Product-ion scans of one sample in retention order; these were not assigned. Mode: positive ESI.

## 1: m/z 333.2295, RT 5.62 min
M/Z	intensity
81.041	5
93.040	5
119.057	5
123.053	12
123.089	5
145.078	9
217.085	6
333.230	100

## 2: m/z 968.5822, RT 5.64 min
M/Z	intensity
117.028	2
120.054	7
127.013	2
141.030	4
159.042	3
166.064	27
167.068	3
177.055	3
203.160	3
228.085	32
229.088	4
246.097	7
256.082	17
257.085	3
274.093	32
275.096	5
292.105	100
293.108	16
294.110	2
310.117	5
352.129	20
353.132	4
405.345	2
423.355	5
573.412	2
581.419	4
599.430	7
600.433	3

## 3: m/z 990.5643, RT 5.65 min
M/Z	intensity
120.054	1
141.031	1
166.064	2
180.081	2
228.085	4
229.089	1
246.098	1
256.082	3
270.096	1
274.095	4
275.097	1
288.108	2
292.105	10
293.108	3
294.111	1
306.121	8
307.123	1
314.088	3
352.128	2
353.131	1
366.144	1
374.112	3
375.115	1
639.422	1
930.542	10
931.549	6
932.544	2
990.564	100

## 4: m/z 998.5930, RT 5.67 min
M/Z	intensity
120.054	8
141.031	3
159.043	2
180.081	29
181.084	3
206.063	4
228.085	28
229.088	4
246.097	12
256.081	28
257.085	4
274.093	9
288.110	26
289.112	4
306.121	100
307.124	18
324.132	5
366.145	13
367.150	3
395.323	2
403.328	3
421.340	8
422.344	3
439.350	2
571.395	3
579.401	2
597.414	7
598.416	3

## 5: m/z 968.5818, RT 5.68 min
M/Z	intensity
117.028	3
120.054	9
127.013	3
141.030	5
159.042	5
164.047	2
166.064	33
167.069	3
177.055	4
203.160	3
228.085	35
229.088	6
246.096	9
256.082	20
257.085	3
274.093	35
275.095	6
292.105	100
293.108	18
294.111	2
310.115	5
352.128	14
353.132	3
423.355	5
581.417	4
599.430	7
600.434	3
613.369	2

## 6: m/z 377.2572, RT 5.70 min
M/Z	intensity
93.040	10
95.054	9
109.074	8
135.092	7
149.109	11
157.077	100
158.082	18
159.093	48
160.095	7
171.094	10
183.097	9
185.111	7
195.097	10
197.114	8
211.130	14
223.132	7
225.146	13
235.132	11
236.137	9
237.145	13
249.149	14
250.154	8
251.162	16
252.167	13
253.177	10
337.194	7
375.298	13
377.258	14

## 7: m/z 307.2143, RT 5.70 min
M/Z	intensity
79.023	12
81.039	7
83.054	8
91.023	13
93.040	17
95.020	8
105.041	17
107.021	100
107.057	14
109.072	6
111.054	9
117.044	10
119.059	14
121.039	13
121.073	7
131.059	13
133.076	20
139.051	7
145.078	12
147.091	7
159.094	10
161.109	8
163.090	26
171.098	6
173.110	11
187.126	5
229.178	9
277.204	6

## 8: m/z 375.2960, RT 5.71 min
M/Z	intensity
69.037	12
142.054	9
155.062	14
157.078	100
159.094	33
171.095	11
183.096	19
195.097	25
196.101	9
197.113	20
199.130	9
208.105	11
209.112	31
210.122	13
211.130	21
221.115	11
222.123	9
223.131	29
225.146	8
234.124	12
235.131	48
236.137	12
237.146	14
249.148	65
250.155	62
251.164	53
252.170	17
375.296	83

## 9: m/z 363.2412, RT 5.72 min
M/Z	intensity
136.040	2
221.115	2
236.138	2
361.224	8
363.240	100

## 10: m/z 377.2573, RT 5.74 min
M/Z	intensity
79.023	3
95.057	4
109.073	3
130.974	5
148.988	3
157.079	16
183.096	4
195.095	4
196.106	4
197.111	4
207.100	5
208.106	6
209.113	8
211.129	5
221.113	4
223.129	7
234.122	4
235.130	13
236.139	4
249.147	19
250.157	17
251.163	16
252.171	5
319.184	7
337.192	7
338.199	4
375.297	22
377.257	100

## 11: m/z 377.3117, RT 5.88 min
M/Z	intensity
69.038	3
93.041	5
95.057	4
107.058	7
121.075	5
123.090	3
135.092	5
142.053	6
143.061	3
149.109	12
155.063	3
157.078	100
158.082	13
159.094	57
160.097	7
171.095	10
183.096	4
185.112	4
197.113	5
199.128	3
209.115	3
211.129	4
225.146	3
237.147	5
251.163	9
252.170	6
253.179	6
377.311	75

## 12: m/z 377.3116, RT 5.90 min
M/Z	intensity
69.037	6
93.040	5
95.056	6
107.058	7
121.074	4
135.091	4
142.053	10
149.108	10
157.078	100
158.082	17
159.094	50
160.098	6
171.094	6
183.095	8
195.097	6
197.112	10
209.112	9
211.131	8
223.131	6
234.123	4
235.131	8
249.149	18
250.155	15
251.163	10
252.169	7
253.177	4
375.296	20
377.311	53

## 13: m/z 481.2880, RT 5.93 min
M/Z	intensity
228.084	1
355.215	44
356.217	11
357.220	1
373.229	2
461.196	1
479.213	1
479.303	1
481.288	100

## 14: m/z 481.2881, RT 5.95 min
M/Z	intensity
109.073	1
121.075	1
149.035	1
337.263	1
355.214	49
356.217	14
357.220	2
373.226	2
374.230	1
461.199	1
479.277	2
481.288	100

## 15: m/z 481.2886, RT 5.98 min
M/Z	intensity
93.040	1
107.055	1
109.001	1
109.074	1
120.052	1
124.909	1
135.090	1
137.107	1
142.926	1
149.110	1
175.126	1
213.113	1
228.088	1
229.084	1
313.216	1
337.260	2
338.266	2
355.215	39
356.220	11
373.229	3
461.197	3
462.209	1
464.276	1
478.314	1
479.214	2
479.306	8
479.415	1
481.289	100

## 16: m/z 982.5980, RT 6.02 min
M/Z	intensity
120.054	16
140.992	12
141.031	12
166.065	18
180.080	25
206.060	12
228.085	41
229.086	16
246.094	15
256.083	31
274.094	43
275.099	14
288.111	43
292.104	94
293.108	27
306.120	100
307.122	16
324.130	11
325.200	12
352.129	25
421.340	15
452.314	12
509.315	18
553.253	81
554.257	21
627.408	14
979.564	20
980.575	13

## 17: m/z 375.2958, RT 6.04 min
M/Z	intensity
81.037	5
95.057	4
105.039	3
109.073	4
155.060	4
157.078	29
159.092	9
181.080	4
183.095	9
193.081	3
195.097	7
196.106	4
197.112	13
207.099	6
209.113	14
211.129	5
220.107	3
223.131	10
224.137	4
225.146	9
226.153	4
234.119	4
235.132	23
236.134	6
249.148	48
250.156	43
251.158	13
375.295	100

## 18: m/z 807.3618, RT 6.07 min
M/Z	intensity
109.074	8
135.016	36
184.053	21
205.105	6
247.078	92
248.081	19
337.264	6
359.138	100
360.140	16
362.228	10
363.238	11
379.274	14
427.282	8
447.283	18
448.281	7
449.298	16
455.207	8
467.308	32
468.312	14
471.194	52
472.197	14
583.255	24
584.248	14
695.308	12
804.468	7
804.537	8
805.559	19
807.356	48

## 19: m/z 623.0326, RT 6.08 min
M/Z	intensity
289.929	6
329.948	4
331.942	9
351.951	7
393.960	18
413.968	10
415.968	9
455.980	15
475.990	19
477.984	31
478.982	4
540.004	85
541.005	10
558.016	26
623.033	100

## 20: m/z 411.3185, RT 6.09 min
M/Z	intensity
69.037	71
95.057	52
107.059	44
131.061	40
133.075	48
145.077	87
147.093	42
157.077	100
159.093	59
169.078	39
173.074	42
173.112	43
175.089	47
183.097	39
185.112	82
187.128	44
197.113	73
199.127	46
209.113	53
211.129	50
215.127	45
225.146	38
249.148	62
251.165	58
267.158	51
269.176	56
375.294	74
393.305	63

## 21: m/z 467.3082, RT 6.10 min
M/Z	intensity
97.035	5
106.044	3
161.112	2
163.127	2
271.145	3
355.211	6
356.217	19
357.219	3
380.379	4
429.269	11
430.271	6
439.308	3
440.315	3
447.281	25
448.276	4
449.340	2
451.450	4
464.280	68
465.191	2
465.288	28
467.307	100

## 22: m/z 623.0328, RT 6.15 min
M/Z	intensity
125.966	4
331.942	8
351.949	7
373.959	4
393.961	16
413.970	12
415.965	14
455.982	15
475.990	20
477.984	29
540.003	86
541.011	9
558.014	26
623.032	100

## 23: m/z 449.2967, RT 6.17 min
M/Z	intensity
81.042	4
131.057	3
135.094	3
161.109	3
199.130	3
203.092	3
261.205	3
335.249	4
337.262	4
447.278	20
447.322	7
449.297	100

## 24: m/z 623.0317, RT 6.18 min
M/Z	intensity
289.928	4
331.942	7
333.941	4
351.950	4
393.962	16
413.968	10
415.967	9
455.983	12
457.982	4
475.989	15
477.984	27
478.974	4
540.003	79
541.005	8
558.014	23
602.019	4
623.032	100

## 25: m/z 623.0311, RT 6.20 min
M/Z	intensity
289.932	7
331.940	9
351.951	7
353.944	5
393.964	19
413.970	6
415.969	10
455.979	16
457.976	6
475.989	21
477.985	32
540.003	87
541.007	8
558.014	28
623.031	100

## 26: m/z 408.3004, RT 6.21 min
M/Z	intensity
95.055	7
105.043	5
107.056	7
133.076	6
135.093	5
145.081	7
173.074	100
174.076	10
175.091	7
183.097	6
185.073	5
189.069	5
191.086	54
192.096	5
197.114	4
199.092	7
201.104	5
205.103	4
211.093	8
213.106	8
225.111	6
227.129	6
236.140	14
265.144	6
267.159	100
268.164	16
321.214	5
391.290	8

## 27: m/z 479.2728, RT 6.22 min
M/Z	intensity
107.056	1
119.059	1
124.914	1
142.923	1
337.260	3
355.215	24
356.219	5
357.219	1
373.225	2
459.182	1
461.200	1
477.296	1
477.320	1
479.272	100

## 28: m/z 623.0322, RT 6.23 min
M/Z	intensity
125.966	4
289.932	5
311.936	4
331.943	9
351.950	6
393.962	17
413.971	12
415.964	11
455.981	16
475.989	21
477.984	32
540.004	92
541.003	11
558.015	27
623.032	100

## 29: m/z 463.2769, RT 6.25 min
M/Z	intensity
131.021	1
355.215	34
356.218	8
357.221	1
373.223	1
463.276	100

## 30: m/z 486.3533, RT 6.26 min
M/Z	intensity
69.036	3
93.039	3
95.056	4
107.057	5
109.037	8
109.073	3
121.075	6
123.090	3
125.106	5
135.092	7
145.077	3
147.093	6
149.109	36
150.111	3
163.124	6
173.075	5
185.111	3
189.071	3
191.086	20
199.128	3
219.192	20
227.125	4
231.121	5
245.137	13
315.220	100
316.223	21
317.224	3
333.232	5

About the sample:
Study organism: Several mushrooms species
Instrument: impact HD
Study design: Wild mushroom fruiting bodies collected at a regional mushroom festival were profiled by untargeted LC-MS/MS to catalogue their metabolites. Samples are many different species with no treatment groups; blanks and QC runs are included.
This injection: material: mushroom fruiting body tissue; extract: methanol; setting: wild collected, mushroom festival, rural
Study: Mount Pisgah Mushrooms 2019 Samples
Accession: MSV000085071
